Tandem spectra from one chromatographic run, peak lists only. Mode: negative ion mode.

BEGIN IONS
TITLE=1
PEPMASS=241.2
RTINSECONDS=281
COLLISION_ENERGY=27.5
223.2 100
224.1 73
169.1 57
195.2 55
197.0 33
225.0 21
181.1 19
222.2 17
196.0 16
241.3 12
END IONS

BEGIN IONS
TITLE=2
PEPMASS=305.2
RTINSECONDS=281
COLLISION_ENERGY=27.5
277.1 100
278.1 21
263.0 4
249.1 4
261.0 3
305.1 3
250.1 3
251.1 3
262.0 1
183.0 1
END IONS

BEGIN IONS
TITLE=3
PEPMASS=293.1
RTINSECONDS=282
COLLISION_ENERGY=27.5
236.0 100
193.2 44
249.2 40
221.2 36
194.2 2
250.2 2
237.1 1
END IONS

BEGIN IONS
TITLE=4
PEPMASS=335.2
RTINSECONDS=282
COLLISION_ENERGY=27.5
273.2 100
317.2 70
291.3 20
274.2 16
295.0 11
318.1 11
299.2 5
271.2 4
292.2 4
165.1 2
END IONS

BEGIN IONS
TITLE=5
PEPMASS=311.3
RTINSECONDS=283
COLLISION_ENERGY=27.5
249.2 100
293.1 54
250.2 16
294.1 9
267.3 3
268.1 2
194.1 1
END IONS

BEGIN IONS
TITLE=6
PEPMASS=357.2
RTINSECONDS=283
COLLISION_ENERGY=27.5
314.2 100
339.1 20
313.0 17
297.2 4
295.0 3
340.1 2
311.4 2
315.3 2
294.1 2
309.2 2
END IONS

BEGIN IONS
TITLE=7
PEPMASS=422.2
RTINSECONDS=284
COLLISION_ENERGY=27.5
316.1 100
256.1 47
123.9 40
232.0 27
202.9 21
317.2 13
257.1 10
406.3 6
407.2 5
151.0 5
END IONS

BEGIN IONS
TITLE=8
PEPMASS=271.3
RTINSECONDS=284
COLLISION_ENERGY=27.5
228.1 100
227.2 51
253.2 28
209.1 7
254.2 5
211.2 5
229.2 4
188.8 3
252.2 2
125.0 2
END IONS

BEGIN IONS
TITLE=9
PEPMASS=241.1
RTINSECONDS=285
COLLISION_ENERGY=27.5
223.1 100
141.0 46
224.2 14
197.0 10
225.2 9
113.2 5
125.0 5
142.1 4
241.2 4
179.0 3
END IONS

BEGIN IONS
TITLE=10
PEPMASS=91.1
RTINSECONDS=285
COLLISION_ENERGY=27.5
90.9 100
71.0 6
59.0 5
89.1 4
END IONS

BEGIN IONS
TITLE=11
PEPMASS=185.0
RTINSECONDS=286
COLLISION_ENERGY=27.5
167.0 100
140.8 65
88.9 54
185.0 42
115.0 13
97.0 12
165.9 11
125.0 10
126.9 7
156.4 7
END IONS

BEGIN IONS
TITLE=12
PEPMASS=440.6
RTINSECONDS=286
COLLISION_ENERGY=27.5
400.9 100
423.1 52
407.1 52
167.1 47
422.1 31
421.2 29
397.2 27
396.2 20
333.3 16
198.9 15
END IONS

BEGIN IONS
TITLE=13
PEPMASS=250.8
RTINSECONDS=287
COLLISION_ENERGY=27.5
206.9 100
233.1 32
206.2 20
188.9 17
232.0 13
179.1 11
235.1 7
195.0 7
163.3 6
178.1 6
END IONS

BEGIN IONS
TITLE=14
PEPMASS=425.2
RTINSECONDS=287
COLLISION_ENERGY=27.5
381.2 100
382.1 26
362.8 6
408.3 2
END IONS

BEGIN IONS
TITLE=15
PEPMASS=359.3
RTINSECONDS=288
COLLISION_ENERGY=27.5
297.2 100
315.3 69
341.2 46
298.3 23
316.2 16
271.2 11
342.2 10
203.1 6
281.3 5
323.3 4
END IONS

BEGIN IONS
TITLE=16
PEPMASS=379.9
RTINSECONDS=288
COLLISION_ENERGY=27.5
348.0 100
335.0 2
337.3 1
END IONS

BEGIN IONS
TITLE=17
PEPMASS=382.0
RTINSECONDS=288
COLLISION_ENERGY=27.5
349.9 100
349.1 42
348.3 6
337.2 2
END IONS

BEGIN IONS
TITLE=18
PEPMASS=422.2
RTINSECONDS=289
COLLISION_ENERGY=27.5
316.1 100
124.0 22
256.1 22
317.2 14
232.0 13
203.0 6
406.3 3
257.1 3
150.9 3
407.2 2
END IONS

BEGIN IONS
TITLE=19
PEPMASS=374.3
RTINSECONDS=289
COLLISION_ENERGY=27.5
356.2 100
330.3 51
331.3 30
357.2 26
312.3 21
273.1 15
355.3 14
255.2 11
313.2 11
165.9 11
END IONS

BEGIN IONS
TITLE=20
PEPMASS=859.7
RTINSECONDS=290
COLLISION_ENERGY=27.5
846.8 100
842.6 69
844.5 42
843.6 19
845.6 10
838.3 6
840.1 6
797.2 3
836.7 3
695.3 3
END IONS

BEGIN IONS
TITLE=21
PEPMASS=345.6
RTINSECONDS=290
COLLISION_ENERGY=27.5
281.5 100
282.5 60
280.4 48
325.5 32
326.5 20
324.4 14
271.2 10
283.5 7
313.2 5
327.4 4
END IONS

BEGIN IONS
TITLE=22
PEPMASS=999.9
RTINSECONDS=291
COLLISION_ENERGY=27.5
985.4 100
980.6 27
982.6 4
END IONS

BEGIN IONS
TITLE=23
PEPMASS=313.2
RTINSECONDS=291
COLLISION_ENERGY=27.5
251.2 100
295.2 33
252.2 9
296.2 5
269.2 1
END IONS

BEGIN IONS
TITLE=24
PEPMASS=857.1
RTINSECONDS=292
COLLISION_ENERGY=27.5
840.4 100
844.5 91
842.1 36
843.9 13
838.0 9
842.8 4
835.7 3
836.3 2
838.8 2
829.4 1
END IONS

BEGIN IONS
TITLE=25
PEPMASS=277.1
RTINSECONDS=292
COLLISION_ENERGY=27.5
233.1 100
205.1 48
234.2 10
221.2 8
206.2 3
259.3 1
END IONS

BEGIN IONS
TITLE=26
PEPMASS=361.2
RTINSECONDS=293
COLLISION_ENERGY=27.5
299.2 100
343.2 41
317.3 22
300.3 18
344.3 8
318.4 5
325.2 4
297.4 2
245.3 2
END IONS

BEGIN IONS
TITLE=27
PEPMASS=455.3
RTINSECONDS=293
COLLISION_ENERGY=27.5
380.3 100
336.3 86
393.4 74
411.4 63
340.2 57
437.3 34
323.3 23
381.4 21
394.3 18
341.4 18
END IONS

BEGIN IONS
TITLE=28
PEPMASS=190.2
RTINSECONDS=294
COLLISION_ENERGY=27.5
190.2 100
189.4 9
END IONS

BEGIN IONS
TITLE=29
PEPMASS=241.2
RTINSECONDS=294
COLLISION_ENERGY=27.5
129.0 100
223.1 82
111.1 7
197.2 5
221.1 4
195.2 4
83.0 3
224.1 3
85.0 2
196.6 1
END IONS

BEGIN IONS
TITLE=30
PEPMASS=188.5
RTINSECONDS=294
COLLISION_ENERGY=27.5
188.3 100
169.3 7
170.0 1
125.2 1
162.8 1
143.2 1
153.1 1
171.1 1
83.0 1
113.1 1
END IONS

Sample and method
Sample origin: Rattus norvegicus
Instrument: Thermo Q Exactive Orbitrap
Material: brain tissue
Method: negative mode, reversed phase C18-PFP
Run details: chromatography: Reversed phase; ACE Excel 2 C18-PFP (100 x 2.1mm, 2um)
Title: Cocaine administration and withdrawal
